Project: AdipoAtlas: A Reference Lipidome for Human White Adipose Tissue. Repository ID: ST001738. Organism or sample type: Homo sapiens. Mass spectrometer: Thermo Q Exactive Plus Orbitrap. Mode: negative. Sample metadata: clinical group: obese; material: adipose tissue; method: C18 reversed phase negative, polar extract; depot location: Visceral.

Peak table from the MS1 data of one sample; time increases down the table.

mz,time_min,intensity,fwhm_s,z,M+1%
1151.706,14.80,4.9e4,11,1,55
746.508,14.83,5.3e4,12,1,32
685.527,14.84,6.9e4,12,1,45
722.498,14.84,5.6e4,15,-,-
216.937,14.84,5.1e4,6,-,-
875.508,14.84,4.2e4,17,-,-
160.976,14.84,1.1e5,20,-,-
653.515,14.86,1.3e5,10,1,51
803.509,14.90,4.6e4,12,1,50
813.538,14.90,4.2e5,15,1,43
881.525,14.90,2.2e5,15,1,47
949.512,14.90,1.1e5,12,1,51
1017.500,14.90,7.1e4,16,-,-
795.518,14.90,6.7e4,11,-,-
1085.487,14.90,4.9e4,10,-,-
943.495,14.90,4.3e4,21,-,-
735.521,14.93,5.1e4,17,-,-
1011.483,14.93,4.0e4,11,-,-
545.453,15.00,8.8e5,15,1,33
554.459,15.00,3.9e5,11,1,40
596.451,15.00,2.7e5,12,1,31
482.457,15.00,2.7e5,10,1,36
748.513,15.00,2.0e5,17,1,40
553.464,15.00,1.0e5,12,-,-
598.427,15.00,7.5e4,11,-,-
132.118,15.00,4.3e4,9,-,-
642.441,15.01,2.3e5,11,1,36
627.380,15.01,4.7e4,12,-,-
724.872,15.03,4.6e4,14,-,-
115.921,15.04,4.2e5,3,-,-
136.862,15.04,2.6e5,591,-,-
637.520,15.05,5.5e4,12,-,-
547.460,15.06,5.8e4,12,-,-
799.532,15.06,4.0e4,9,-,-
528.491,15.07,3.9e4,7,-,-
617.351,15.07,3.8e4,12,-,-
798.529,15.09,8.5e4,12,-,-
875.564,15.12,4.5e4,16,1,45
772.522,15.15,1.3e5,12,1,31
572.489,15.15,9.2e4,18,-,-
839.506,15.15,4.3e4,13,1,48
857.518,15.16,2.3e5,10,1,45
874.560,15.16,7.1e4,12,-,-
771.518,15.17,2.7e5,13,-,-
216.937,15.17,5.7e4,23,-,-
951.521,15.17,5.4e4,8,1,34
540.463,15.17,5.1e4,9,-,-
884.538,15.18,1.5e5,9,1,30
577.333,15.18,4.4e4,11,-,-
310.931,15.23,7.7e5,36,-,-
883.534,15.24,2.9e5,9,-,-
842.516,15.24,7.4e4,24,-,-
419.353,15.25,1.1e5,12,1,44
156.981,15.27,6.6e4,16,-,-
263.877,15.29,7.0e4,117,-,-
774.529,15.31,4.2e5,25,1,49
721.551,15.32,5.8e4,11,1,48
910.504,15.32,5.5e4,17,1,39
843.520,15.33,4.4e4,18,-,-
859.534,15.38,6.7e4,10,1,47
707.487,15.43,6.9e4,17,1,49
216.937,15.43,4.9e4,10,-,-
673.527,15.43,3.8e4,4,-,-
868.532,15.44,1.0e5,19,-,-
800.545,15.45,6.8e5,19,-,-
735.557,15.45,1.0e5,16,1,23
918.548,15.45,6.1e4,21,-,-
598.505,15.45,4.7e4,10,1,45
566.479,15.46,4.2e4,9,1,36
936.520,15.48,5.9e4,19,-,-
310.931,15.50,6.2e5,3,-,-
733.550,15.51,9.7e5,16,1,43
869.523,15.51,7.4e4,16,1,57
937.512,15.51,5.4e4,12,-,-
851.564,15.53,1.5e5,22,-,-
801.536,15.53,8.1e4,13,-,-
310.931,15.54,6.4e5,4,-,-
850.560,15.55,3.0e5,22,-,-
802.540,15.55,6.9e4,13,-,-
316.948,15.56,1.2e6,15,-,-
160.976,15.56,1.1e5,37,-,-
852.566,15.56,4.9e4,19,-,-
762.508,15.56,4.8e4,18,-,-
1173.761,15.59,2.3e5,8,1,77
216.937,15.61,4.6e4,11,-,-
828.565,15.63,8.0e4,16,-,-
167.837,15.66,4.1e4,20,-,-
160.976,15.67,1.1e5,6,-,-
538.484,15.67,1.1e5,10,1,39
225.897,15.67,3.9e4,33,-,-
824.545,15.68,6.2e5,13,1,50
892.532,15.68,1.2e5,12,1,46
745.503,15.68,4.6e4,11,1,45
780.519,15.69,6.0e4,11,-,-
135.011,15.71,5.0e4,60,-,-
960.519,15.72,5.5e4,16,-,-
826.561,15.73,3.6e5,23,1,49
216.937,15.73,4.5e4,3,-,-
763.561,15.75,5.4e4,18,-,-
962.535,15.75,3.9e4,21,-,-
